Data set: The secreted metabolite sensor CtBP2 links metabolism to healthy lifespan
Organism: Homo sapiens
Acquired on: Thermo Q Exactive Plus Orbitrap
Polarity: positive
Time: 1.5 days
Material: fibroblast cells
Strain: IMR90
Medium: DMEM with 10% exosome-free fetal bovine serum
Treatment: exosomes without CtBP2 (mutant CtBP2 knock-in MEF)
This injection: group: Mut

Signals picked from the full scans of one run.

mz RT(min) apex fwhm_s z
69.113 15.67 5.1e4 6 -
61.028 15.70 4.7e4 23 -
132.958 15.70 4.0e4 3 -
122.974 15.70 2.0e4 6 -
152.969 15.70 2.0e4 4 -
164.948 15.70 1.5e4 7 -
118.086 15.72 1.2e5 11 -
113.060 15.74 1.4e4 5 -
113.060 15.78 1.2e4 7 -
74.096 15.78 5.2e4 143 -
69.113 15.79 5.3e4 18 -
118.086 15.81 1.2e5 4 -
130.050 15.81 1.3e4 58 -
169.086 15.81 1.2e4 4 -
69.113 15.84 4.8e4 3 -
132.958 15.85 4.2e4 9 -
141.091 15.85 1.6e4 25 -
168.979 15.87 8.6e4 6 1
269.088 15.87 5.9e4 9 -
118.086 15.88 1.2e5 4 -
137.046 15.89 1.4e4 9 -
168.979 15.90 1.1e5 2 -
132.958 15.90 5.8e4 2 -
180.979 15.90 3.1e4 5 -
182.995 15.90 3.0e4 4 -
152.969 15.90 2.5e4 5 -
184.995 15.90 2.1e4 4 -
148.973 15.90 2.0e4 11 -
178.963 15.90 1.3e4 17 -
113.060 15.90 1.3e4 3 -
153.041 15.91 1.8e4 8 -
152.969 15.97 1.4e4 6 -
132.958 16.03 2.9e4 7 -
163.976 16.03 1.4e4 4 -
69.113 16.03 5.1e4 7 -
167.013 16.03 3.2e4 50 -
166.986 16.03 1.2e4 60 -
142.026 16.08 8.4e4 2 -
69.112 16.08 1.3e4 5 -
118.086 16.10 1.3e5 7 -
113.059 16.10 1.2e4 5 -
69.113 16.10 4.7e4 8 -
141.091 16.15 1.4e4 16 -
118.086 16.16 1.3e5 7 -
143.029 16.20 2.7e4 9 -
763.046 16.20 1.2e4 8 -
164.984 16.21 5.1e4 9 -
170.979 16.21 2.2e4 20 -
152.969 16.21 1.9e4 9 -
241.951 16.21 1.2e4 7 -
283.045 16.22 1.1e5 8 1
424.064 16.22 2.8e4 9 -
113.060 16.23 1.2e4 6 -
88.112 16.24 3.8e4 68 -
118.086 16.25 1.3e5 15 -
69.113 16.27 4.2e4 5 -
132.958 16.31 2.8e4 8 -
325.092 16.34 1.6e4 4 -
315.142 16.36 2.7e4 19 1
249.155 16.36 1.7e4 5 1
498.208 16.37 1.3e4 4 1
576.661 16.40 1.8e4 6 -
522.173 16.43 1.6e4 9 1
141.091 16.43 1.2e4 5 -
339.107 16.46 7.0e4 8 1
83.085 16.46 1.5e4 446 -
389.120 16.47 3.0e4 9 1
184.044 16.47 2.2e4 5 -
178.565 16.47 1.8e4 4 -
184.100 16.47 1.6e4 2 -
125.000 16.48 1.5e4 6 -
367.150 16.48 1.5e4 7 -
86.096 16.48 1.3e4 3 -
302.565 16.48 5.0e4 9 2
211.033 16.48 4.9e4 6 -
220.038 16.48 4.3e4 6 -
283.998 16.48 4.0e4 9 -
132.958 16.48 3.3e4 10 -
153.523 16.48 3.3e4 8 -
394.098 16.48 3.1e4 9 1
138.529 16.48 2.3e4 7 -
203.046 16.48 1.6e4 5 -
242.051 16.48 1.4e4 2 -
144.518 16.48 1.3e4 4 -
212.033 16.48 1.3e4 7 -
185.070 16.49 5.0e4 4 1
301.152 16.49 1.6e4 16 -
302.008 16.49 1.3e4 10 -
163.976 16.49 1.3e4 19 -
206.055 16.51 1.0e5 11 1
733.270 16.51 5.2e4 8 1
484.218 16.51 3.8e4 11 1
458.672 16.51 3.2e4 6 1
550.707 16.51 2.9e4 7 -
641.738 16.51 2.7e4 9 -
182.081 16.51 2.2e4 2 1
286.597 16.51 2.0e4 9 -
98.984 16.51 1.5e4 4 -
485.632 16.51 1.4e4 7 2
368.136 16.51 1.3e4 5 -
577.163 16.51 1.2e4 15 1
61.132 16.51 1.2e4 8 -
185.079 16.52 2.1e4 9 -
178.566 16.52 2.0e4 3 -
189.839 16.52 1.9e4 7 -
294.579 16.52 1.8e4 7 -
141.091 16.52 1.2e4 4 -
184.077 16.53 8.7e4 6 -
222.029 16.54 4.5e4 11 1
576.660 16.60 2.0e4 4 -
498.208 16.60 1.2e4 4 -
132.958 16.61 3.5e4 3 -
69.113 16.61 2.0e4 4 -
353.123 16.62 3.4e4 4 1
249.155 16.62 1.6e4 5 1
141.091 16.63 1.5e4 9 -
170.057 16.64 5.0e4 9 1
118.086 16.67 1.2e5 13 -
157.086 16.69 1.3e4 19 -
325.062 16.70 3.3e4 12 -
132.958 16.70 2.3e4 4 -
218.138 16.73 1.5e4 50 -
132.958 16.75 2.8e4 7 -
184.995 16.76 1.9e4 38 -
141.091 16.77 1.5e4 17 -
65.060 16.78 1.2e5 14 -
118.086 16.80 1.3e5 3 -
69.113 16.82 5.1e4 2 -
170.980 16.84 2.0e4 25 -
169.086 16.84 1.2e4 7 -
118.086 16.86 1.2e5 6 -
659.984 16.87 4.5e4 26 -
69.113 16.90 5.4e4 3 -
644.010 16.90 1.5e4 39 1
222.170 16.90 1.3e4 77 -
624.033 16.91 1.7e4 50 -
69.113 16.92 5.1e4 26 -
99.044 16.92 1.2e4 19 -
118.086 16.94 1.2e5 3 -
132.958 16.94 2.3e4 2 -
180.979 16.96 2.0e4 37 -
152.969 16.96 1.8e4 10 -
148.973 16.96 1.6e4 13 -
148.060 16.96 1.5e4 10 -
104.963 16.96 1.5e4 8 -
90.948 16.96 1.4e4 7 -
168.979 16.97 7.7e4 36 -
667.086 16.97 2.4e4 42 -
182.995 16.98 1.9e4 30 -
196.974 16.98 1.6e4 27 -
118.086 17.00 1.2e5 4 -
65.060 17.04 1.2e5 15 -
141.091 17.05 1.6e4 6 -
69.113 17.07 5.1e4 19 -
88.112 17.10 3.3e4 7 -
132.958 17.12 4.3e4 7 -
184.073 17.12 3.4e4 2 -
136.953 17.12 2.5e4 18 -
170.980 17.12 2.4e4 12 -
122.974 17.12 2.3e4 6 -
182.958 17.12 1.3e4 27 -
106.964 17.12 1.2e4 18 -
69.113 17.13 5.1e4 2 -
118.086 17.15 1.2e5 3 -
141.091 17.15 1.5e4 5 -
113.060 17.15 1.3e4 6 -
113.060 17.20 1.3e4 4 -
121.072 17.20 1.2e4 9 -
61.040 17.22 1.2e5 6 1
65.060 17.24 1.2e5 8 -
61.040 17.24 1.4e5 4 -
168.979 17.25 7.2e4 11 1
132.958 17.25 3.0e4 3 -
113.060 17.25 1.3e4 2 -
157.086 17.26 1.4e4 42 -
167.013 17.30 2.9e4 37 -
132.958 17.31 2.9e4 3 -
118.086 17.33 1.2e5 2 -
132.958 17.34 3.0e4 17 -
169.086 17.35 1.2e4 6 -
113.060 17.36 1.2e4 4 -
123.055 17.38 1.5e4 4 -
65.060 17.39 1.1e5 5 -
245.061 17.40 2.8e4 12 -
332.551 17.40 1.2e4 13 -
141.091 17.41 1.5e4 4 -
123.055 17.42 1.3e4 3 -
118.086 17.44 1.3e5 15 -
489.114 17.44 2.0e4 14 -
343.552 17.44 1.4e4 12 2
124.016 17.46 1.6e4 6 -
224.037 17.48 2.2e4 11 -
123.055 17.48 1.5e4 6 -
141.091 17.48 1.3e4 15 -
447.067 17.50 9.0e4 15 -
324.058 17.50 1.7e4 15 1
124.016 17.50 1.5e4 11 -
249.155 17.50 1.3e4 20 1
389.178 17.52 3.6e4 18 1
448.070 17.52 1.2e4 13 1
